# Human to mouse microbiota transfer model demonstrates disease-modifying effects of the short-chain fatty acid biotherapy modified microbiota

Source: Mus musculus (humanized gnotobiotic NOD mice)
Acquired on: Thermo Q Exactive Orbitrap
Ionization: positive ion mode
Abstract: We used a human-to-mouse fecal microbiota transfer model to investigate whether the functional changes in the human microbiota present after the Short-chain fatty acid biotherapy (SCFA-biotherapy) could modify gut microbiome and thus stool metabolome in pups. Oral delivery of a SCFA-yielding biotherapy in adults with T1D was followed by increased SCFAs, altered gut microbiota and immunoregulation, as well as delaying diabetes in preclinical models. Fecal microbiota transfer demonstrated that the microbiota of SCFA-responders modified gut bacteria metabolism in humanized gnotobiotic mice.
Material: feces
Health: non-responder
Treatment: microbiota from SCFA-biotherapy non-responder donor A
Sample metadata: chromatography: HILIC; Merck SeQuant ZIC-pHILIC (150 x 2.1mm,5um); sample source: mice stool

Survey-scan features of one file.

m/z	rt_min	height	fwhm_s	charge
279.1572	12.76	1.3e6	17	-
272.0760	12.76	1.2e6	34	-
240.1086	12.76	1.2e6	40	-
116.0559	12.78	4.3e6	3	-
299.1360	12.78	2.7e6	16	-
175.0605	12.78	2.0e6	19	-
299.1600	12.78	2.0e6	15	-
210.1129	12.79	4.6e6	17	-
245.1136	12.79	4.4e6	76	-
259.0923	12.79	3.7e6	25	-
210.0978	12.79	2.4e6	12	-
195.1238	12.79	2.1e6	10	-
270.1336	12.79	2.0e6	16	-
365.1701	12.79	1.7e6	26	-
344.1933	12.79	1.6e6	24	-
416.2146	12.79	1.5e6	45	-
308.1608	12.79	1.5e6	26	-
278.0641	12.79	1.2e6	16	-
202.0693	12.81	4.3e6	12	-
245.0629	12.81	1.3e6	28	-
303.1551	12.82	1.8e6	20	-
372.1418	12.82	1.2e6	5	-
176.6030	12.82	1.2e6	19	-
260.1972	12.84	4.4e6	24	-
186.1130	12.84	4.2e6	15	-
331.1146	12.84	3.2e6	21	-
342.1293	12.84	3.0e6	8	-
143.0818	12.84	2.8e6	15	-
227.0645	12.84	2.6e6	31	-
321.1296	12.84	2.5e6	20	-
298.1149	12.84	1.6e6	14	-
465.2105	12.84	1.5e6	12	-
418.1984	12.84	1.4e6	34	-
215.0532	12.85	3.8e6	18	-
262.1179	12.85	1.7e6	12	-
318.2219	12.85	1.7e6	16	-
430.1934	12.85	1.2e6	12	-
128.0708	12.87	2.5e6	26	-
371.1066	12.87	1.6e6	10	-
288.2036	12.88	5.5e6	26	-
256.1181	12.88	3.8e6	17	-
332.1473	12.88	2.1e6	34	-
347.1814	12.88	1.9e6	16	-
160.1903	12.88	1.2e6	11	-
174.0877	12.90	2.7e6	15	-
234.0779	12.90	2.2e6	38	-
243.0974	12.90	1.7e6	22	-
226.0820	12.90	1.7e6	19	-
224.1134	12.91	1.4e6	7	-
175.0799	12.91	1.4e6	41	-
168.9466	12.91	1.2e6	31	-
292.1393	12.93	3.9e6	20	-
329.1710	12.93	2.2e6	16	-
403.1819	12.93	2.1e6	23	-
352.1606	12.93	2.1e6	25	-
391.1864	12.93	1.7e6	20	-
343.1121	12.93	1.6e6	21	-
146.0985	12.94	2.7e6	6	-
287.0938	12.94	1.7e6	18	-
227.1394	12.94	1.5e6	18	-
288.1443	12.94	1.5e6	72	-
164.0850	12.94	1.3e6	7	-
350.0966	12.96	2.5e6	13	-
318.1177	12.96	1.8e6	19	-
417.1974	12.96	1.6e6	35	-
319.1003	12.97	6.0e6	34	-
492.1695	12.97	3.3e6	16	1
300.1202	12.97	2.2e6	15	-
231.0978	12.97	2.1e6	35	-
234.1088	12.97	1.9e6	21	-
369.1655	12.97	1.9e6	36	-
208.1815	12.97	1.6e6	40	-
275.1365	12.97	1.5e6	24	-
309.1075	12.97	1.4e6	43	-
207.1061	12.97	1.2e6	29	-
163.0718	12.97	1.2e6	29	-
160.1855	12.99	4.4e6	11	-
188.1036	12.99	3.9e6	21	-
265.1117	12.99	2.7e6	24	-
254.1237	12.99	2.1e6	22	-
250.0926	12.99	2.0e6	27	-
309.1423	12.99	1.7e6	14	-
346.1113	12.99	1.6e6	13	-
160.1631	13.00	3.2e6	13	-
168.0637	13.00	2.8e6	15	-
147.0769	13.00	2.1e6	22	-
273.1079	13.00	2.0e6	31	-
160.0847	13.00	2.0e6	5	-
439.1866	13.00	1.9e6	8	-
296.1133	13.00	1.7e6	26	-
397.1615	13.00	1.6e6	16	-
238.1288	13.00	1.6e6	22	-
348.0986	13.00	1.2e6	60	-
348.1454	13.02	3.7e6	18	-
434.1658	13.02	2.7e6	36	-
244.1297	13.02	2.4e6	49	-
147.1152	13.02	1.9e6	11	-
332.1936	13.02	1.7e6	21	-
237.0976	13.02	1.5e6	20	-
335.1361	13.02	1.2e6	28	-
